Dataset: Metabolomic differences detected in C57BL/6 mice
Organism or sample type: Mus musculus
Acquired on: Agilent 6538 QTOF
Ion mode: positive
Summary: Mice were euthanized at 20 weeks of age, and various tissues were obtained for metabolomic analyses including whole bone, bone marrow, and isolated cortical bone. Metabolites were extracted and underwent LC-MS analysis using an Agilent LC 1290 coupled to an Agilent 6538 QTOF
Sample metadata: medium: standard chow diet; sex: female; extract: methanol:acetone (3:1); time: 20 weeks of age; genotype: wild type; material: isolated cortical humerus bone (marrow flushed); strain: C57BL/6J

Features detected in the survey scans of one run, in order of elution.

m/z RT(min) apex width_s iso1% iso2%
110.093 3.80 2.7e3 35 - -
416.797 3.80 2.6e3 23 - -
658.398 3.80 2.6e3 5 - -
288.765 3.80 2.0e3 14 - -
628.694 3.80 1.9e3 19 - -
712.657 3.80 1.9e3 19 - -
956.519 3.80 1.8e3 14 - -
492.727 3.80 1.7e3 15 - -
440.710 3.80 1.7e3 10 - -
880.585 3.80 1.7e3 19 - -
448.741 3.80 1.6e3 7 - -
738.663 3.80 1.6e3 19 - -
702.629 3.80 1.6e3 18 - -
948.570 3.80 1.6e3 18 - -
460.770 3.80 1.5e3 14 - -
840.605 3.80 1.5e3 14 - -
775.366 3.80 1.5e3 7 - -
940.539 3.80 1.4e3 14 - -
104.954 3.82 3.3e3 16 - -
240.834 3.82 3.1e3 20 - -
602.328 3.82 2.8e3 5 - -
1169.665 3.82 2.1e3 15 76 -
982.530 3.82 1.7e3 15 - -
586.716 3.82 1.6e3 14 - -
101.058 3.82 1.4e3 10 - -
896.565 3.82 1.4e3 18 - -
1006.537 3.82 1.4e3 16 - -
486.778 3.82 1.4e3 22 - -
160.132 3.84 7.3e3 53 - -
200.064 3.84 7.0e3 19 - -
164.139 3.84 4.4e3 123 - -
510.784 3.84 2.0e3 12 - -
796.621 3.84 1.8e3 19 - -
650.408 3.84 1.8e3 11 - -
996.505 3.84 1.7e3 14 - -
906.592 3.84 1.6e3 19 - -
686.652 3.84 1.5e3 15 - -
634.646 3.84 1.4e3 16 - -
570.737 3.84 1.3e3 15 - -
672.419 3.86 5.0e3 19 69 -
116.887 3.86 4.9e3 22 - -
250.862 3.86 4.3e3 22 - -
318.157 3.86 4.1e3 14 - -
238.836 3.86 3.7e3 20 - -
680.406 3.86 3.2e3 10 78 -
442.800 3.86 2.4e3 25 - -
410.847 3.86 2.3e3 12 - -
428.817 3.86 2.2e3 10 - -
452.824 3.86 2.0e3 19 - -
568.745 3.86 1.9e3 20 - -
722.691 3.86 1.9e3 12 - -
562.797 3.86 1.9e3 15 - -
704.714 3.86 1.9e3 16 - -
696.686 3.86 1.9e3 18 - -
458.771 3.86 1.9e3 18 - -
612.725 3.86 1.8e3 20 - -
706.709 3.86 1.8e3 14 - -
494.806 3.86 1.7e3 22 - -
922.571 3.86 1.7e3 14 - -
671.292 3.86 1.7e3 11 - -
660.648 3.86 1.7e3 8 - -
834.661 3.86 1.6e3 8 - -
780.643 3.86 1.6e3 11 - -
838.603 3.86 1.6e3 16 - -
824.622 3.86 1.6e3 16 - -
466.716 3.86 1.5e3 10 - -
1058.531 3.86 1.5e3 11 - -
790.674 3.86 1.4e3 10 - -
542.740 3.86 1.3e3 7 - -
681.323 3.89 4.0e3 10 - -
254.810 3.89 3.9e3 12 - -
636.409 3.89 3.5e3 10 - -
608.377 3.89 3.3e3 8 - -
266.840 3.89 2.9e3 12 - -
432.773 3.89 2.3e3 10 - -
864.607 3.89 2.2e3 12 - -
374.813 3.89 2.1e3 15 - -
578.774 3.89 2.0e3 10 - -
644.674 3.89 1.9e3 18 - -
250.075 3.89 1.9e3 31 - -
848.633 3.89 1.9e3 20 - -
620.758 3.89 1.8e3 14 - -
806.655 3.89 1.8e3 12 - -
392.785 3.89 1.8e3 10 - -
754.638 3.89 1.7e3 16 - -
646.759 3.89 1.5e3 12 - -
1074.514 3.89 1.5e3 14 - -
916.620 3.89 1.5e3 14 - -
402.815 3.89 1.4e3 8 - -
816.682 3.89 1.3e3 11 - -
292.208 3.91 4.0e3 12 - -
616.355 3.91 3.3e3 14 - -
697.292 3.91 2.5e3 11 - -
444.793 3.91 2.0e3 18 - -
638.727 3.91 1.9e3 18 - -
436.856 3.91 1.9e3 16 - -
358.834 3.91 1.9e3 18 - -
666.391 3.91 1.9e3 15 - -
890.615 3.91 1.7e3 10 - -
774.698 3.91 1.7e3 18 - -
652.708 3.91 1.7e3 11 - -
654.699 3.91 1.6e3 8 - -
123.939 3.91 1.6e3 16 - -
376.808 3.91 1.5e3 12 - -
856.663 3.91 1.5e3 8 - -
974.587 3.91 1.5e3 10 - -
572.824 3.91 1.5e3 8 - -
720.692 3.91 1.4e3 10 - -
662.733 3.91 1.4e3 5 - -
958.605 3.91 1.4e3 8 - -
512.782 3.91 1.3e3 12 - -
1000.579 3.91 1.3e3 8 - -
622.752 3.91 1.3e3 11 - -
264.839 3.93 6.9e3 14 - -
208.147 3.93 4.2e3 10 - -
113.050 3.93 3.3e3 33 - -
314.187 3.93 3.0e3 14 - -
658.906 3.93 2.8e3 15 - -
594.747 3.93 1.9e3 14 - -
468.800 3.93 1.8e3 11 - -
268.257 3.93 1.8e3 10 - -
454.824 3.93 1.7e3 8 - -
552.768 3.93 1.6e3 11 - -
213.139 3.93 1.6e3 12 - -
242.277 3.93 1.6e3 16 - -
243.177 3.93 1.5e3 10 - -
288.050 3.93 1.5e3 15 - -
900.643 3.93 1.5e3 10 - -
301.985 3.95 2.6e3 10 - -
274.870 3.95 2.4e3 12 - -
217.097 3.95 2.1e3 19 - -
185.162 3.95 2.0e3 12 - -
306.072 3.95 1.6e3 14 - -
504.836 3.95 1.5e3 12 - -
984.614 3.95 1.4e3 5 - -
669.302 3.98 5.0e3 10 - -
653.330 3.98 3.5e3 8 - -
111.088 3.98 3.2e3 69 - -
158.092 3.98 2.9e3 38 - -
305.154 3.98 2.7e3 20 - -
266.835 3.98 2.6e3 8 - -
307.925 3.98 2.0e3 5 - -
115.048 3.98 1.9e3 14 - -
327.984 4.00 5.9e3 8 - -
329.087 4.00 5.1e3 7 - -
345.061 4.00 4.7e3 8 - -
312.009 4.00 4.1e3 8 - -
333.931 4.00 3.9e3 7 - -
343.958 4.00 3.3e3 7 - -
209.983 4.00 2.8e3 14 - -
177.042 4.00 2.7e3 7 - -
249.970 4.00 2.2e3 8 - -
319.953 4.00 2.2e3 5 - -
335.923 4.00 2.0e3 7 - -
259.999 4.00 2.0e3 19 - -
652.334 4.00 1.5e3 7 104 -
114.065 4.02 6.4e3 15 - -
304.116 4.02 2.9e3 12 - -
1213.690 4.02 2.8e3 12 58 -
619.840 4.02 2.8e3 7 - -
624.341 4.02 2.6e3 11 90 -
387.044 4.02 1.8e3 5 - -
616.856 4.05 2.4e3 12 - -
323.033 4.07 6.8e3 10 - -
694.430 4.07 6.0e3 15 76 -
702.417 4.07 5.3e3 12 70 -
396.966 4.07 3.3e3 10 - -
380.992 4.07 3.0e3 7 - -
448.866 4.07 1.9e3 5 - -
285.894 4.07 1.8e3 8 - -
379.886 4.07 1.6e3 16 - -
390.912 4.09 6.7e3 10 - -
226.152 4.09 6.4e3 84 - -
374.934 4.09 5.0e3 10 - -
406.881 4.09 3.9e3 10 - -
537.906 4.09 3.5e3 8 - -
470.028 4.09 3.4e3 8 - -
406.993 4.09 3.4e3 11 - -
295.930 4.09 3.3e3 16 - -
486.003 4.09 3.0e3 8 - -
202.932 4.09 2.6e3 23 - -
458.898 4.09 2.5e3 10 - -
243.915 4.09 2.0e3 10 - -
521.927 4.09 1.9e3 8 - -
604.899 4.09 1.9e3 22 - -
505.829 4.09 1.8e3 5 - -
395.858 4.09 1.7e3 10 - -
596.869 4.09 1.4e3 11 - -
631.890 4.09 1.3e3 10 - -
463.970 4.11 7.9e3 8 - -
400.939 4.11 7.7e3 11 - -
495.920 4.11 5.6e3 8 - -
311.898 4.11 5.2e3 8 - -
626.942 4.11 4.1e3 8 - -
350.920 4.11 3.9e3 11 - -
327.877 4.11 3.9e3 19 - -
237.971 4.11 3.2e3 23 - -
680.914 4.11 3.0e3 14 - -
688.896 4.11 2.6e3 14 60 -
819.387 4.11 2.4e3 10 - -
